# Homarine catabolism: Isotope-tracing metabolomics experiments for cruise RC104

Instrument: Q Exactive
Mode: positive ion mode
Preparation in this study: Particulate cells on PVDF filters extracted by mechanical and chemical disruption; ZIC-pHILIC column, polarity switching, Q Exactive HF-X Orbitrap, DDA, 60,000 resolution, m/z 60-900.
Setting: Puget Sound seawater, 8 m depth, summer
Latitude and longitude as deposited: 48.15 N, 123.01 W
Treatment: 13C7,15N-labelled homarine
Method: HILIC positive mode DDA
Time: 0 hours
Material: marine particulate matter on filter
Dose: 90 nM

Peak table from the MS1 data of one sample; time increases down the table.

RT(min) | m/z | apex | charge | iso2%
2.98 | 213.0937 | 6.9e3 | - | -
3.00 | 167.0927 | 7.8e3 | - | -
3.03 | 148.0967 | 1.2e4 | - | -
3.03 | 171.1855 | 8.2e3 | - | -
3.05 | 126.0549 | 8.3e3 | - | -
3.07 | 124.0412 | 2.3e4 | - | -
3.07 | 213.0944 | 6.7e3 | - | -
3.10 | 126.0551 | 7.4e3 | - | -
3.17 | 83.0560 | 1.4e4 | - | -
3.22 | 124.0437 | 1.0e4 | - | -
3.22 | 334.3102 | 7.6e3 | - | -
3.27 | 83.0659 | 1.3e4 | - | -
3.35 | 246.0364 | 1.1e4 | - | -
3.37 | 353.3523 | 6.6e3 | - | -
3.39 | 87.0558 | 9.6e3 | - | -
3.42 | 217.1070 | 1.2e4 | - | -
3.42 | 101.0713 | 8.7e3 | - | -
3.44 | 155.0338 | 7.3e3 | - | -
3.44 | 485.3332 | 7.1e3 | - | -
3.52 | 217.1586 | 8.3e3 | - | -
3.52 | 113.0712 | 7.2e3 | - | -
3.54 | 281.1494 | 9.2e3 | - | -
3.57 | 74.0607 | 1.9e4 | - | -
3.59 | 134.0812 | 1.2e4 | - | -
3.59 | 270.1546 | 8.5e3 | - | -
3.59 | 284.2946 | 6.8e3 | - | -
3.64 | 279.0449 | 1.8e4 | - | -
3.66 | 166.1073 | 7.9e3 | - | -
3.69 | 257.0629 | 9.0e3 | - | -
3.69 | 237.1960 | 7.1e3 | - | -
3.74 | 304.2843 | 7.5e3 | - | -
3.79 | 205.1070 | 1.2e4 | - | -
3.79 | 233.1858 | 8.6e3 | - | -
3.81 | 223.1175 | 1.8e4 | - | -
3.81 | 141.0658 | 6.7e3 | - | -
3.81 | 98.0604 | 6.6e3 | - | -
3.86 | 129.0740 | 1.0e4 | - | -
3.91 | 221.0953 | 1.1e4 | - | -
3.91 | 142.0862 | 9.8e3 | - | -
3.94 | 116.0708 | 3.3e4 | - | -
3.94 | 82.0657 | 9.1e3 | - | -
3.94 | 83.0496 | 8.2e3 | - | -
3.96 | 190.1549 | 2.7e4 | - | -
4.01 | 306.1809 | 7.3e3 | - | -
4.03 | 176.0917 | 7.7e3 | - | -
4.13 | 260.1507 | 1.6e4 | - | -
4.13 | 215.0891 | 1.6e4 | - | -
4.13 | 318.1119 | 1.3e4 | - | -
4.13 | 247.1651 | 8.4e3 | - | -
4.13 | 96.0560 | 7.8e3 | - | -
4.13 | 85.0514 | 7.2e3 | - | -
4.13 | 88.0220 | 6.6e3 | - | -
4.15 | 112.0620 | 2.3e4 | - | -
4.15 | 96.0448 | 1.9e4 | - | -
4.15 | 290.1707 | 6.9e3 | - | -
4.20 | 219.1338 | 3.5e4 | - | -
4.20 | 217.0887 | 1.2e4 | - | -
4.23 | 232.1542 | 1.9e4 | - | -
4.23 | 95.0496 | 1.4e4 | - | -
4.23 | 215.1389 | 7.8e3 | - | -
4.23 | 113.0712 | 6.8e3 | - | -
4.25 | 216.0963 | 1.5e4 | - | -
4.25 | 212.0739 | 8.3e3 | - | -
4.25 | 181.1627 | 8.2e3 | - | -
4.25 | 215.0865 | 7.6e3 | - | -
4.28 | 246.0541 | 9.7e3 | - | -
4.30 | 214.0644 | 1.8e4 | - | -
4.30 | 180.0654 | 1.1e4 | - | -
4.30 | 202.2165 | 9.3e3 | - | -
4.35 | 223.1075 | 7.3e3 | - | -
4.35 | 161.1284 | 7.1e3 | - | -
4.38 | 708.5108 | 9.3e3 | - | -
4.38 | 245.0953 | 8.3e3 | - | -
4.38 | 179.0637 | 7.3e3 | - | -
4.40 | 316.1880 | 1.2e4 | - | -
4.40 | 194.0672 | 1.2e4 | - | -
4.40 | 199.1692 | 7.4e3 | - | -
4.42 | 186.1852 | 1.1e4 | - | -
4.45 | 420.3315 | 8.3e3 | - | -
4.45 | 254.1599 | 6.9e3 | - | -
4.47 | 276.1076 | 1.4e4 | - | -
4.47 | 89.0795 | 6.6e3 | - | -
4.50 | 136.0215 | 1.0e4 | - | -
4.52 | 176.0351 | 1.0e4 | - | -
4.52 | 392.2872 | 9.3e3 | - | -
4.52 | 199.1110 | 9.2e3 | - | -
4.52 | 212.1644 | 6.9e3 | - | -
4.55 | 226.1283 | 2.9e4 | - | -
4.55 | 273.1264 | 6.8e3 | - | -
4.57 | 115.0868 | 2.7e4 | - | -
4.57 | 141.0882 | 1.1e4 | - | -
4.64 | 260.1603 | 2.0e4 | - | -
4.64 | 137.0684 | 9.2e3 | - | -
4.67 | 121.0888 | 7.1e3 | - | -
4.67 | 321.1653 | 6.9e3 | - | -
4.69 | 188.9576 | 8.4e3 | - | -
4.74 | 212.1433 | 4.1e4 | - | -
4.74 | 400.8871 | 9.4e3 | - | -
4.77 | 258.1698 | 1.0e4 | - | -
4.77 | 190.9572 | 7.5e3 | - | -
